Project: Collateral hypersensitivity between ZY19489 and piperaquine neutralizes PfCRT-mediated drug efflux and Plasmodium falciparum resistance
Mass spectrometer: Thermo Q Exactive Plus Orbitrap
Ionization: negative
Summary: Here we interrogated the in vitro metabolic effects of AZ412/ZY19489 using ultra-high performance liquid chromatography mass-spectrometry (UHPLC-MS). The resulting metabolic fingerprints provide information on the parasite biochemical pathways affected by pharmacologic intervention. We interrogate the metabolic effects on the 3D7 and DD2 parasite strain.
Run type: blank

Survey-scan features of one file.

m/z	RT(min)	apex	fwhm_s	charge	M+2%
199.098	14.61	8.4e4	8	-	-
179.015	14.61	8.4e4	18	-	-
217.035	14.61	8.0e4	16	-	-
178.018	14.61	6.2e4	20	-	-
203.093	14.61	5.7e4	12	-	-
161.082	14.62	5.1e5	8	1	-
281.122	14.62	9.8e4	7	-	-
203.091	14.62	6.2e4	17	-	-
289.108	14.62	5.9e4	7	-	-
201.094	14.64	7.8e4	7	-	-
394.885	14.64	6.9e4	39	-	-
287.234	14.64	6.6e4	17	-	-
245.101	14.64	5.5e4	8	-	-
221.023	14.65	8.7e4	13	-	-
261.042	14.65	5.8e4	13	-	-
380.889	14.65	5.3e4	34	-	-
194.030	14.67	1.2e5	20	-	-
218.031	14.68	1.5e5	16	-	-
195.027	14.68	1.3e5	18	-	-
197.022	14.68	1.3e5	19	-	-
259.097	14.68	9.8e4	5	-	-
262.038	14.68	8.9e4	13	-	-
185.045	14.68	7.8e4	14	-	-
238.037	14.68	7.1e4	14	-	-
239.034	14.68	6.4e4	13	-	-
263.034	14.68	6.4e4	11	-	-
258.101	14.68	6.2e4	5	-	-
183.066	14.68	6.0e4	17	-	-
235.097	14.68	5.5e4	5	-	-
146.090	14.69	4.1e5	8	1	-
189.094	14.69	2.5e5	7	1	38
115.076	14.69	2.5e5	5	-	-
251.112	14.69	9.5e4	6	-	-
174.961	14.69	8.5e4	7	-	-
244.119	14.69	8.2e4	6	-	-
188.098	14.69	6.6e4	7	-	-
175.061	14.72	1.1e5	9	-	-
415.354	14.75	3.4e5	12	1	-
199.061	14.76	2.5e5	9	1	-
287.077	14.76	1.2e5	5	1	-
242.960	14.77	6.1e4	9	-	-
516.765	14.78	5.3e4	71	-	-
143.038	14.79	1.1e5	7	-	-
174.960	14.79	6.8e4	8	-	-
143.047	14.81	5.3e4	8	-	-
217.003	14.82	3.0e5	76	-	-
182.989	14.82	1.4e5	25	-	-
259.166	14.82	8.1e4	10	-	-
196.976	14.83	2.2e5	5	-	-
158.082	14.83	1.9e5	14	-	-
174.962	14.83	5.9e4	7	-	-
272.114	14.84	3.7e5	7	1	-
228.124	14.84	3.2e5	7	1	-
217.018	14.85	5.5e4	5	-	-
157.051	14.86	2.9e5	7	1	-
169.048	14.86	7.9e4	53	-	-
167.108	14.86	7.7e4	8	-	-
113.061	14.86	6.4e4	9	-	-
229.108	14.86	5.4e4	13	-	-
174.960	14.87	5.7e4	13	-	-
196.062	14.89	9.1e4	7	-	-
292.177	14.89	6.0e4	16	-	-
268.132	14.90	5.4e4	16	-	-
284.114	14.92	7.1e4	7	-	-
200.093	14.92	6.7e4	15	-	-
278.942	14.92	5.5e4	45	-	-
313.130	14.97	1.5e5	7	1	-
355.261	14.98	2.8e5	10	1	-
205.072	14.98	2.2e5	7	-	-
300.182	14.98	7.9e4	25	-	-
333.111	14.99	3.1e5	5	1	31
495.080	14.99	8.0e4	7	-	-
226.109	14.99	7.6e4	18	-	-
373.151	14.99	5.5e4	6	-	-
481.084	15.00	1.0e5	5	-	-
323.131	15.00	6.9e4	5	-	-
123.625	15.00	5.8e4	5	-	-
174.961	15.00	5.6e4	13	-	-
174.940	15.00	5.4e4	7	-	-
208.134	15.02	5.2e5	9	1	-
244.155	15.02	1.6e5	18	1	-
385.187	15.02	8.8e4	5	-	-
165.038	15.03	6.1e4	36	-	-
302.161	15.05	1.4e5	13	1	-
304.177	15.05	1.2e5	38	-	-
243.171	15.05	9.9e4	37	-	-
270.135	15.06	2.2e5	14	1	-
184.098	15.06	1.2e5	54	-	-
239.034	15.06	9.9e4	30	-	-
290.161	15.06	5.5e4	22	-	-
218.031	15.07	2.2e5	32	-	-
220.027	15.07	1.8e5	33	-	-
189.019	15.07	5.4e4	33	-	-
219.028	15.10	2.0e5	31	-	-
221.023	15.10	1.5e5	32	-	-
261.042	15.10	1.0e5	30	-	-
219.030	15.10	9.6e4	32	-	-
210.077	15.10	8.5e4	7	-	-
159.030	15.10	6.2e4	8	-	-
262.038	15.13	1.9e5	30	-	-
238.037	15.13	1.2e5	32	-	-
275.150	15.13	9.6e4	25	-	-
183.066	15.13	6.8e4	14	-	-
194.119	15.13	5.4e4	25	-	-
169.087	15.14	5.1e5	9	1	-
153.016	15.14	4.1e5	35	-	-
194.030	15.14	2.1e5	32	-	-
195.027	15.14	2.0e5	29	-	-
151.020	15.14	2.0e5	42	-	-
196.026	15.14	1.7e5	33	-	-
197.022	15.14	1.7e5	32	-	-
217.035	15.14	1.3e5	29	-	-
263.034	15.14	1.2e5	29	-	-
160.935	15.14	1.1e5	25	-	-
131.014	15.14	9.4e4	42	-	-
178.018	15.14	8.8e4	39	-	-
193.034	15.14	7.3e4	22	-	-
214.072	15.14	7.0e4	10	-	-
177.016	15.14	6.4e4	31	-	-
237.041	15.14	6.1e4	32	-	-
195.030	15.14	6.0e4	32	-	-
130.017	15.14	6.0e4	27	-	-
289.166	15.15	3.5e5	23	1	-
152.019	15.15	3.3e5	35	-	-
150.023	15.15	1.5e5	43	-	-
179.015	15.15	1.2e5	20	-	-
151.023	15.15	1.2e5	26	-	-
133.009	15.15	1.0e5	40	-	-
495.080	15.15	9.6e4	7	-	-
196.098	15.15	8.2e4	36	-	-
341.245	15.15	7.5e4	51	-	-
176.020	15.15	6.0e4	32	-	-
333.111	15.16	4.4e5	6	1	32
481.084	15.16	1.4e5	6	1	-
323.131	15.16	1.1e5	5	-	-
385.187	15.16	1.1e5	6	-	-
213.077	15.16	1.1e5	7	-	-
123.625	15.16	8.9e4	6	-	-
132.013	15.16	7.4e4	35	-	-
360.130	15.16	6.1e4	6	-	-
202.109	15.17	8.5e4	8	-	-
293.140	15.17	7.3e4	6	-	-
138.020	15.19	8.4e4	10	-	-
284.114	15.20	2.3e5	6	-	-
174.961	15.20	5.6e4	11	-	-
457.245	15.21	3.9e5	5	1	-
129.056	15.22	3.5e5	23	1	-
187.061	15.22	1.8e5	6	-	-
207.101	15.22	8.6e4	6	-	-
183.103	15.22	7.2e4	23	-	-
277.130	15.22	7.0e4	6	-	-
142.020	15.22	6.3e4	61	-	-
172.062	15.22	5.4e4	21	-	-
272.117	15.23	5.0e5	7	1	21
247.117	15.23	4.7e5	9	1	61
202.113	15.23	3.7e5	9	1	48
264.131	15.23	3.1e5	10	-	-
246.120	15.23	2.5e5	9	-	-
333.192	15.23	1.4e5	9	-	-
248.116	15.23	1.4e5	8	-	-
317.120	15.23	1.3e5	6	-	-
271.120	15.23	1.2e5	7	-	-
217.125	15.23	1.1e5	9	-	-
392.266	15.23	1.0e5	7	-	-
185.099	15.23	9.3e4	8	-	-
293.119	15.23	8.5e4	6	-	-
286.133	15.23	8.4e4	7	-	-
175.061	15.23	8.1e4	7	-	-
241.106	15.24	3.1e5	9	1	16
326.202	15.24	2.1e5	6	-	-
287.129	15.24	1.1e5	8	-	-
316.124	15.24	9.9e4	8	-	-
292.123	15.24	6.7e4	8	-	-
341.195	15.24	6.6e4	5	-	-
357.049	15.25	1.4e5	7	-	-
159.107	15.26	1.7e5	5	-	-
275.109	15.26	1.5e5	8	-	-
159.116	15.26	1.1e5	4	-	-
317.197	15.26	7.5e4	6	-	-
159.107	15.26	7.1e4	6	-	-
239.090	15.27	1.7e5	10	-	-
358.224	15.27	1.7e5	10	1	-
139.076	15.27	1.6e5	13	-	-
315.182	15.27	1.6e5	5	-	-
159.117	15.27	1.3e5	7	-	-
159.082	15.27	8.9e4	6	-	-
159.124	15.27	8.8e4	5	-	-
174.953	15.27	7.6e4	32	-	-
332.208	15.27	5.9e4	19	-	-
253.145	15.27	5.7e4	7	-	-
263.111	15.28	2.8e5	9	-	-
167.071	15.28	2.4e5	7	-	-
219.087	15.28	2.2e5	56	-	-
401.339	15.28	1.1e5	45	-	-
157.084	15.28	1.1e5	6	-	-
266.131	15.28	5.7e4	8	-	-
224.129	15.29	2.7e5	11	1	-
384.239	15.29	2.1e5	6	1	-
262.115	15.29	1.4e5	10	-	-
113.097	15.29	9.6e4	9	-	-
242.213	15.29	8.2e4	16	-	-
258.135	15.30	2.2e5	12	-	-
386.255	15.30	2.1e5	9	1	-
260.099	15.30	1.6e5	6	-	-
316.213	15.30	8.2e4	23	-	-
272.150	15.30	7.3e4	18	-	-
261.096	15.31	2.9e5	7	1	-
157.091	15.31	8.7e4	7	-	-
260.106	15.31	6.3e4	7	-	-
219.087	15.32	2.4e5	6	-	-
332.189	15.32	6.2e4	10	-	-
237.074	15.32	5.4e4	6	-	-
186.077	15.33	4.2e5	10	1	-
198.114	15.33	3.9e5	31	1	-
264.137	15.33	3.2e5	11	-	-
242.140	15.33	3.0e5	23	-	-
131.071	15.33	2.8e5	8	-	-
214.145	15.33	2.1e5	22	1	-
284.223	15.33	1.4e5	9	-	-
245.120	15.33	1.1e5	11	-	-
180.103	15.33	1.1e5	31	-	-
266.134	15.33	9.9e4	11	-	-
234.090	15.33	6.6e4	16	-	-
293.173	15.33	5.4e4	13	-	-
294.170	15.34	2.0e5	9	1	-
345.276	15.35	2.3e5	8	-	-
166.023	15.35	1.6e5	6	-	-
174.960	15.35	5.9e4	11	-	-
143.108	15.36	4.1e5	9	1	-
265.140	15.36	5.8e4	11	-	-
203.093	15.37	2.0e5	13	-	-
169.062	15.37	1.4e5	9	-	-
274.130	15.37	7.5e4	15	-	-
300.145	15.37	6.7e4	8	-	-
453.213	15.38	2.0e5	6	1	-
495.080	15.38	1.5e5	9	1	-
484.219	15.38	7.3e4	5	-	-
282.099	15.38	6.4e4	6	-	-
481.084	15.39	5.1e5	6	1	-
123.625	15.39	4.6e5	6	-	-
323.131	15.39	4.0e5	6	1	21
603.262	15.39	3.1e5	5	1	-
344.136	15.39	2.0e5	6	-	-
303.193	15.39	1.7e5	12	-	-
439.159	15.39	1.6e5	7	1	-
197.082	15.39	1.4e5	11	-	-
480.088	15.39	1.2e5	8	-	-
337.147	15.39	1.1e5	7	-	-
401.182	15.39	1.0e5	6	-	-
322.135	15.39	1.0e5	6	-	-
179.483	15.39	9.5e4	6	-	-
363.143	15.39	9.2e4	8	-	-
367.138	15.39	8.7e4	6	-	-
123.016	15.39	8.7e4	6	-	-
602.266	15.39	7.7e4	5	-	-
154.051	15.39	7.5e4	9	-	-
793.223	15.39	7.5e4	6	-	-
621.273	15.39	6.6e4	5	-	-
387.166	15.39	6.3e4	7	-	-
360.130	15.40	2.8e5	6	1	-
395.111	15.40	1.1e5	7	-	-
395.102	15.40	7.2e4	6	-	-
249.134	15.40	6.2e4	5	-	-
485.239	15.40	6.0e4	5	-	-
110.976	15.40	5.4e4	14	-	-
216.051	15.41	6.1e4	6	-	-
299.138	15.42	1.3e5	6	-	-
297.143	15.42	1.0e5	5	-	-
258.100	15.42	7.2e4	9	-	-
256.119	15.42	6.4e4	14	-	-
357.178	15.42	5.4e4	5	-	-
170.119	15.43	4.0e5	52	-	-
251.112	15.43	3.2e5	8	-	-
189.094	15.43	2.3e5	8	-	-
219.087	15.43	2.0e5	4	-	-
250.115	15.43	1.8e5	8	-	-
212.093	15.43	1.4e5	11	-	-
212.129	15.43	1.4e5	33	-	-
235.097	15.43	1.1e5	7	-	-
227.090	15.43	1.1e5	8	-	-
204.124	15.43	1.1e5	13	-	-
258.207	15.43	8.5e4	9	-	-
387.130	15.43	7.7e4	6	-	-
153.092	15.43	7.6e4	9	-	-
305.197	15.43	6.7e4	6	-	-
359.255	15.43	6.5e4	12	-	-
232.105	15.43	6.2e4	7	-	-
228.088	15.43	6.0e4	5	-	-
188.098	15.43	5.9e4	6	-	-
229.164	15.43	5.8e4	23	-	-
234.100	15.43	5.5e4	5	-	-
399.166	15.43	5.4e4	7	-	-
191.093	15.44	3.3e5	8	-	-
130.944	15.44	1.9e5	15	-	-
374.255	15.44	1.6e5	8	-	-
259.097	15.44	1.0e5	6	-	-
152.072	15.44	9.7e4	8	-	-
214.109	15.44	7.9e4	15	-	-
226.070	15.45	1.7e5	6	-	-
166.087	15.45	1.5e5	8	-	-
230.140	15.45	9.9e4	11	-	-
288.146	15.45	6.2e4	17	-	-
344.208	15.45	5.6e4	9	-	-
186.114	15.46	4.6e5	6	1	-
215.093	15.46	2.2e5	6	-	-
127.001	15.46	1.1e5	54	-	-
114.092	15.46	9.1e4	6	-	-
142.059	15.46	7.9e4	8	-	-
243.124	15.46	6.5e4	9	-	-
217.108	15.46	6.3e4	41	-	-
210.114	15.46	6.3e4	43	-	-
272.223	15.46	5.9e4	8	-	-
169.051	15.46	5.7e4	13	-	-
181.123	15.47	1.7e5	5	-	-
116.072	15.47	1.0e5	6	-	-
257.151	15.47	6.8e4	9	-	-
250.091	15.47	6.0e4	6	-	-
167.035	15.49	1.6e5	4	-	-
261.134	15.49	1.5e5	5	-	-
184.134	15.49	1.0e5	9	-	-
290.198	15.49	7.7e4	10	-	-
342.013	15.49	6.2e4	6	-	-
155.011	15.49	6.0e4	6	-	-
168.103	15.50	2.8e5	4	-	-
188.093	15.50	2.0e5	4	-	-
197.022	15.50	1.4e5	6	-	-
157.051	15.50	9.2e4	5	-	-
328.250	15.58	6.3e4	18	-	-
468.224	15.60	9.2e4	6	1	-
357.144	15.60	6.0e4	8	-	-
297.170	15.60	5.7e4	2	-	-
495.080	15.61	1.8e5	12	1	-
385.187	15.61	1.6e5	9	1	-
443.229	15.61	1.5e5	9	1	-
457.245	15.62	2.0e5	10	1	4
360.130	15.62	1.2e5	9	-	-
345.133	15.62	1.0e5	9	-	-
453.213	15.62	8.5e4	9	1	-
480.088	15.62	7.7e4	9	-	-
457.208	15.62	7.4e4	6	1	-
344.136	15.63	9.2e4	9	1	20
793.223	15.63	9.0e4	8	1	8
397.060	15.63	5.8e4	6	-	-
481.084	15.64	3.0e5	10	1	-
323.131	15.64	2.8e5	10	1	22
595.276	15.64	2.2e5	8	1	7
602.266	15.64	1.5e5	8	-	-
439.159	15.64	1.4e5	9	-	-
401.182	15.64	7.6e4	9	1	-
326.161	15.64	6.7e4	10	1	-
367.138	15.65	6.1e4	10	-	-
344.143	15.66	3.1e5	10	-	-
337.147	15.66	9.9e4	10	1	-
297.096	15.66	7.4e4	3	-	-
322.134	15.66	6.6e4	10	1	70
521.983	15.67	1.6e5	7	1	-
297.128	15.67	1.1e5	4	1	-
300.218	15.67	9.9e4	9	1	-
297.172	15.67	6.3e4	4	-	-
413.141	15.67	5.6e4	11	-	-
297.126	15.69	1.0e5	7	1	-
305.160	15.69	5.4e4	7	-	-
455.229	15.70	1.6e5	11	-	-
411.145	15.70	7.3e4	11	-	-
410.149	15.70	5.8e4	11	-	-
303.192	15.73	3.0e5	11	1	-
482.962	15.73	6.3e4	6	-	-
286.166	15.74	2.9e5	15	1	-
299.234	15.74	7.1e4	13	1	-
290.161	15.74	6.3e4	10	1	-
387.166	15.74	6.0e4	11	1	-
264.952	15.77	7.0e4	7	-	-
306.192	15.79	7.7e4	15	1	-
350.180	15.81	7.3e4	6	1	-
292.177	15.81	6.0e4	14	1	-
282.148	15.83	2.2e5	12	1	32
360.182	15.83	8.7e4	10	1	18
406.281	15.83	7.0e4	12	1	-
272.168	15.84	7.1e4	29	-	-
359.185	15.84	6.2e4	10	1	18
527.971	15.85	8.7e4	7	1	-
314.234	15.86	6.8e4	9	1	-
357.276	15.88	1.1e5	12	1	-
397.308	15.91	5.8e4	26	-	-
313.130	15.96	2.8e5	7	1	-
373.151	15.96	2.6e5	8	1	-
300.255	15.96	2.0e5	22	1	-
411.396	15.96	1.1e5	10	1	-
293.140	15.96	8.5e4	7	1	-
266.213	16.00	5.8e4	8	1	-
337.287	16.01	5.7e4	11	-	-
391.268	16.04	1.2e5	7	1	36
392.264	16.05	2.6e5	7	1	3
266.104	16.07	6.4e4	6	1	-
415.355	16.08	2.4e5	18	1	4
361.271	16.14	4.4e5	10	1	2
275.069	16.14	1.5e5	6	1	-
347.256	16.14	1.3e5	12	1	-
337.227	16.14	7.0e4	10	1	33
343.261	16.15	9.0e4	15	1	-
